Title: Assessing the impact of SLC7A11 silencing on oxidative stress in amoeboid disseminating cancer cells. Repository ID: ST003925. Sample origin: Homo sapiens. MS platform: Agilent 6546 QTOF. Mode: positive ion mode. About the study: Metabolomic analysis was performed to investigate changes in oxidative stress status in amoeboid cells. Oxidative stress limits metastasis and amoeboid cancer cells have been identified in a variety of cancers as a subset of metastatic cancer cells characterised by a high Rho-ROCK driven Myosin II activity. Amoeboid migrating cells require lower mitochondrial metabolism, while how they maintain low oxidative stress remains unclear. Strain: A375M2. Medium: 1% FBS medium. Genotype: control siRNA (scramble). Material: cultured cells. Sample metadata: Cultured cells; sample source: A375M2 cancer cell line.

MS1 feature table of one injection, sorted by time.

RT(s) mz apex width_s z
159 832.712 3.0e3 17 -
160 518.791 4.2e3 39 -
160 414.858 3.7e3 10 -
160 332.830 3.6e3 52 -
160 284.889 2.8e3 20 -
161 846.695 5.1e3 43 -
161 664.718 4.8e3 12 -
161 396.830 3.9e3 21 -
161 818.708 3.2e3 21 -
161 638.806 3.2e3 24 -
161 240.968 3.0e3 36 -
161 862.668 2.7e3 24 -
162 174.877 5.9e3 62 -
162 416.838 4.3e3 12 -
162 255.945 2.9e3 8 -
163 923.009 5.9e3 21 -
163 332.857 4.8e3 46 -
163 218.898 2.6e3 24 -
164 642.749 4.1e3 12 -
164 236.886 3.4e3 13 -
165 394.873 4.5e3 24 -
165 298.881 3.0e3 9 -
165 447.800 2.9e3 8 -
165 152.907 2.8e3 30 -
166 110.008 7.0e3 21 -
166 232.890 4.3e3 5 -
166 432.820 3.8e3 21 -
166 670.745 3.5e3 18 -
166 100.956 3.1e3 8 -
166 994.664 2.9e3 34 -
166 207.928 2.8e3 4 -
167 271.916 7.1e3 56 -
167 198.961 5.4e3 12 -
167 314.842 3.8e3 27 -
167 274.915 3.1e3 4 -
168 100.963 6.2e3 96 -
168 391.885 4.1e3 57 -
168 780.762 3.6e3 13 -
168 134.892 3.5e3 52 -
168 436.819 3.3e3 14 -
168 430.833 3.1e3 12 -
168 126.967 3.0e3 11 -
168 596.822 2.9e3 18 -
169 216.897 5.9e3 36 -
169 206.929 5.7e3 61 -
169 466.777 3.7e3 61 -
169 304.874 3.6e3 10 -
169 742.814 3.2e3 25 -
169 146.972 3.0e3 13 -
170 252.864 6.6e3 9 -
170 180.940 3.2e3 19 -
170 830.739 3.0e3 39 -
171 786.772 3.7e3 9 -
171 884.635 3.6e3 11 -
171 890.659 2.7e3 58 -
172 236.909 6.5e3 24 -
172 642.739 5.1e3 9 -
172 414.850 4.8e3 8 -
172 413.850 4.2e3 21 -
172 764.778 4.2e3 8 -
172 868.681 3.7e3 37 -
172 334.863 3.7e3 17 -
172 241.964 2.8e3 51 -
172 508.822 2.7e3 32 -
172 472.801 2.7e3 12 -
173 510.826 6.6e3 54 -
173 226.897 5.4e3 11 -
173 275.887 3.4e3 26 -
173 802.750 2.8e3 13 -
173 115.930 2.7e3 58 -
174 252.871 5.9e3 48 -
174 664.722 3.4e3 15 -
174 550.870 3.4e3 8 -
174 405.845 3.4e3 23 -
175 266.927 4.3e3 56 -
175 220.922 4.0e3 21 -
175 268.916 3.4e3 49 -
175 830.727 3.1e3 6 -
175 594.843 2.7e3 7 -
176 320.851 7.3e3 32 -
176 472.792 5.3e3 53 -
176 654.766 5.0e3 16 -
176 518.796 3.9e3 8 -
176 638.796 3.4e3 7 -
176 686.705 2.9e3 12 -
176 868.690 2.9e3 8 -
176 874.686 2.8e3 37 -
176 648.770 2.7e3 13 -
176 961.967 2.7e3 12 -
176 318.899 2.7e3 6 -
177 698.735 5.0e3 3 -
177 282.904 3.9e3 52 -
177 943.987 3.5e3 32 -
177 494.776 3.1e3 5 -
177 258.891 2.8e3 7 -
177 660.780 2.7e3 5 -
178 574.793 4.8e3 6 -
178 160.180 4.6e3 9 -
178 772.740 4.1e3 8 -
178 568.778 4.0e3 9 -
178 246.887 2.7e3 5 -
178 143.154 2.6e3 9 -
179 604.832 4.8e3 5 -
179 354.880 4.8e3 7 -
179 900.802 4.6e3 4 -
179 740.805 4.3e3 6 -
179 672.827 4.3e3 6 -
179 400.870 3.9e3 7 -
179 890.700 3.2e3 6 -
180 718.836 7.0e3 4 -
180 756.772 6.9e3 6 -
180 922.796 6.7e3 4 -
180 294.938 6.4e3 4 -
180 764.831 6.4e3 4 -
180 1102.726 6.1e3 4 -
180 650.848 6.1e3 4 -
180 106.950 6.1e3 7 -
180 696.844 5.7e3 4 -
180 628.856 5.6e3 5 -
180 778.760 5.5e3 6 -
180 1110.787 5.4e3 4 -
180 378.899 5.4e3 4 -
180 514.874 5.3e3 4 -
180 832.814 5.3e3 4 -
180 892.749 5.1e3 6 -
180 582.859 5.0e3 4 -
180 560.869 4.8e3 6 -
180 492.882 4.5e3 5 -
180 1050.710 3.9e3 4 -
180 968.797 3.9e3 4 -
181 302.854 7.4e3 7 -
181 846.746 6.3e3 6 -
181 710.771 5.7e3 7 -
181 824.759 5.6e3 6 -
181 370.841 5.2e3 6 -
181 506.811 5.2e3 8 -
181 468.858 5.1e3 6 -
181 642.785 5.1e3 6 -
181 914.733 4.8e3 6 -
181 574.803 4.1e3 5 -
181 356.908 3.3e3 5 -
181 1028.719 3.0e3 4 -
182 438.827 5.1e3 7 -
182 364.823 4.8e3 8 -
182 636.771 4.1e3 5 -
182 568.786 3.6e3 6 -
182 884.690 3.5e3 6 -
182 352.872 3.4e3 24 -
182 862.707 3.4e3 7 -
182 400.861 3.4e3 5 -
182 840.730 3.3e3 6 -
182 432.812 3.3e3 4 -
182 230.081 2.8e3 5 -
182 342.845 2.8e3 11 -
183 704.753 6.1e3 8 -
183 682.768 5.4e3 10 -
183 342.838 4.9e3 4 -
183 500.794 4.4e3 6 -
183 268.916 4.2e3 4 -
183 310.891 4.0e3 11 -
183 614.782 3.8e3 5 -
183 794.720 3.3e3 7 -
183 110.071 3.0e3 11 -
183 726.733 3.0e3 7 -
184 236.909 5.9e3 7 -
184 420.856 5.5e3 9 -
184 320.852 5.4e3 5 -
184 472.795 4.9e3 4 -
184 698.735 4.8e3 4 -
184 676.751 4.7e3 4 -
184 524.812 3.8e3 4 -
184 648.748 3.6e3 5 -
184 960.977 3.0e3 15 -
184 518.797 3.0e3 4 -
184 638.805 2.7e3 5 -
185 302.891 7.3e3 7 -
185 450.810 7.2e3 7 -
185 632.787 6.8e3 6 -
185 117.931 6.2e3 5 -
185 282.892 6.1e3 4 -
185 654.767 5.1e3 7 -
185 239.966 4.8e3 8 -
185 412.878 4.5e3 4 -
185 450.818 4.5e3 6 -
185 626.771 4.5e3 5 -
185 212.879 4.5e3 7 -
185 109.943 4.2e3 5 -
185 648.758 4.2e3 5 -
185 118.946 4.1e3 6 -
185 175.119 3.8e3 5 -
185 670.733 3.5e3 4 -
185 436.824 2.8e3 6 -
186 398.874 7.3e3 6 -
186 610.808 7.1e3 6 -
186 372.869 6.2e3 7 -
186 604.791 6.1e3 4 -
186 414.839 5.9e3 6 -
186 406.850 4.7e3 8 -
186 218.910 4.7e3 6 -
186 110.008 3.9e3 7 -
186 126.936 3.9e3 4 -
186 410.819 3.4e3 6 -
186 378.840 3.3e3 4 -
186 590.801 3.2e3 5 -
186 554.797 3.2e3 8 -
186 185.892 2.9e3 4 -
186 808.747 2.8e3 4 -
187 278.906 6.6e3 7 -
187 164.929 6.4e3 5 -
187 532.818 6.2e3 5 -
187 354.862 5.8e3 3 -
187 510.828 5.1e3 6 -
187 239.105 4.9e3 3 -
187 476.818 4.4e3 3 -
187 130.949 4.1e3 5 -
187 332.831 4.0e3 7 -
187 340.884 3.9e3 5 -
187 526.802 3.9e3 5 -
187 512.817 3.7e3 4 -
187 552.858 3.7e3 7 -
187 786.771 3.4e3 6 -
187 548.787 3.1e3 6 -
187 708.778 3.1e3 3 -
187 616.824 2.9e3 7 -
187 320.888 2.8e3 4 -
187 802.737 2.7e3 5 -
187 372.823 2.6e3 10 -
188 166.959 5.6e3 4 -
188 256.889 5.4e3 4 -
188 594.842 5.3e3 5 -
188 328.866 4.8e3 4 -
188 318.898 4.7e3 5 -
188 340.892 4.6e3 4 -
188 200.920 4.6e3 4 -
188 362.874 4.6e3 4 -
188 152.903 4.5e3 5 -
188 122.913 4.3e3 4 -
188 280.894 3.8e3 3 -
188 134.892 3.8e3 5 -
188 416.873 3.7e3 5 -
188 104.940 3.7e3 4 -
188 161.980 3.3e3 5 -
188 265.022 3.1e3 5 -
188 250.880 3.1e3 4 -
188 316.866 2.8e3 5 -
188 338.885 2.8e3 4 -
188 122.951 2.7e3 4 -
188 216.897 2.7e3 5 -
189 148.970 7.3e3 3 -
189 104.950 7.0e3 4 -
189 262.050 4.0e3 5 -
189 100.988 3.7e3 5 -
189 106.948 3.3e3 4 -
190 312.315 3.7e3 12 -
190 177.974 3.3e3 9 -
193 405.845 4.0e3 36 -
194 552.851 5.1e3 6 -
194 118.909 5.0e3 7 -
194 131.929 3.0e3 9 -
195 288.840 5.7e3 5 -
195 418.889 4.5e3 10 -
195 272.863 4.0e3 7 -
195 616.823 3.4e3 91 -
195 274.896 3.0e3 32 -
195 294.858 3.0e3 11 -
195 514.782 2.9e3 11 -
196 440.861 6.6e3 20 -
196 594.839 5.9e3 6 -
196 271.212 5.5e3 13 -
196 572.857 4.4e3 20 -
196 220.944 4.4e3 4 -
196 574.838 3.8e3 19 -
196 244.945 3.3e3 19 -
197 361.970 5.9e3 5 -
197 572.845 4.8e3 18 -
197 786.768 4.7e3 54 -
197 612.783 4.5e3 61 -
197 394.980 4.4e3 7 -
197 572.862 3.7e3 19 -
197 170.042 3.5e3 4 -
197 616.816 3.2e3 11 -
197 413.853 3.2e3 10 -
197 596.819 3.1e3 12 -
197 472.791 3.0e3 7 -
197 830.731 2.9e3 9 -
197 383.951 2.9e3 4 -
197 967.058 2.9e3 34 -
198 802.730 5.6e3 21 -
198 642.747 4.7e3 16 -
198 375.903 3.6e3 13 -
198 962.739 2.8e3 18 -
198 160.180 2.6e3 22 -
199 212.879 7.4e3 76 -
199 334.863 3.9e3 19 -
199 340.850 3.1e3 4 -
199 550.876 3.0e3 17 -
199 122.054 2.9e3 12 -
199 275.889 2.9e3 13 -
200 478.812 2.8e3 9 -
200 802.750 2.8e3 11 -
200 620.758 2.7e3 37 -
201 764.791 5.5e3 16 -
201 590.815 2.8e3 10 -
201 401.865 2.8e3 24 -
201 940.744 2.6e3 10 -
202 420.855 5.2e3 42 -
202 654.769 4.9e3 12 -
202 786.762 4.2e3 32 -
202 126.967 3.3e3 13 -
202 634.767 3.3e3 8 -
202 766.762 2.6e3 32 -
202 103.038 2.6e3 4 -
202 852.710 2.6e3 32 -
203 414.852 4.6e3 20 -
203 884.642 3.4e3 49 -
203 420.839 3.1e3 16 -
204 418.867 5.6e3 6 -
204 340.845 4.9e3 102 -
204 960.964 4.8e3 12 -
204 808.750 3.5e3 12 -
204 436.820 3.5e3 37 -
204 100.956 2.9e3 15 -
205 780.745 4.2e3 15 -
205 304.875 3.5e3 23 -
205 846.691 2.9e3 21 -
206 510.825 4.8e3 23 -
206 398.886 3.3e3 15 -
206 818.695 3.0e3 14 -
206 427.827 2.8e3 33 -
206 222.905 2.6e3 21 -
207 314.881 4.1e3 5 -
207 232.890 3.2e3 34 -
207 207.922 3.0e3 18 -
207 900.617 2.6e3 13 -
207 392.881 2.6e3 19 -
207 182.918 2.6e3 24 -
208 332.094 4.7e3 4 -
208 670.742 4.3e3 15 -
208 278.916 3.2e3 17 -
208 454.871 2.9e3 6 -
208 409.853 2.8e3 54 -
208 152.907 2.8e3 64 -
209 185.892 5.3e3 12 -
209 512.778 3.5e3 68 -
209 692.710 2.8e3 33 -
210 472.793 4.6e3 182 -
210 116.948 3.7e3 465 -
210 686.702 3.1e3 48 -
210 626.788 2.9e3 7 -
211 923.017 4.4e3 14 -
211 654.775 4.3e3 17 -
211 122.070 3.9e3 11 -
211 129.138 3.8e3 7 -
212 333.852 3.6e3 12 -
212 676.750 3.6e3 37 -
212 115.930 3.0e3 43 -
213 396.828 3.5e3 32 -
213 298.882 3.3e3 71 -
213 134.922 3.0e3 43 -
213 413.854 2.8e3 6 -
214 114.066 5.9e3 6 -
214 325.864 3.7e3 13 -
214 960.965 3.6e3 34 -
214 436.824 2.8e3 16 -
214 512.782 2.6e3 18 -
215 185.892 4.7e3 19 -
215 478.808 4.1e3 20 -
215 332.856 3.7e3 33 -
215 177.903 3.1e3 18 -
215 318.898 2.9e3 96 -
216 197.127 4.9e3 5 -
216 890.658 3.8e3 21 -
216 112.112 2.8e3 40 -
216 116.070 2.7e3 5 -
216 416.842 2.7e3 12 -
217 462.842 3.8e3 40 -
217 122.913 3.5e3 28 -
217 432.820 2.9e3 31 -
217 574.823 2.7e3 20 -
218 380.868 5.0e3 26 -
218 862.663 3.1e3 39 -
219 225.902 5.0e3 38 -
219 943.997 3.5e3 9 -
219 314.844 3.0e3 8 -
219 840.691 2.8e3 16 -
220 670.734 5.2e3 81 -
220 418.868 5.0e3 9 -
220 664.718 4.5e3 41 -
220 332.830 4.4e3 41 -
220 268.916 3.5e3 32 -
221 590.813 3.8e3 11 -
221 246.944 3.1e3 17 -
221 698.738 2.6e3 10 -
222 414.860 3.5e3 26 -
222 572.849 2.9e3 9 -
222 628.748 2.8e3 51 -
223 198.911 3.7e3 16 -
223 436.858 2.9e3 49 -
224 518.795 4.0e3 96 -
224 766.768 3.5e3 17 -
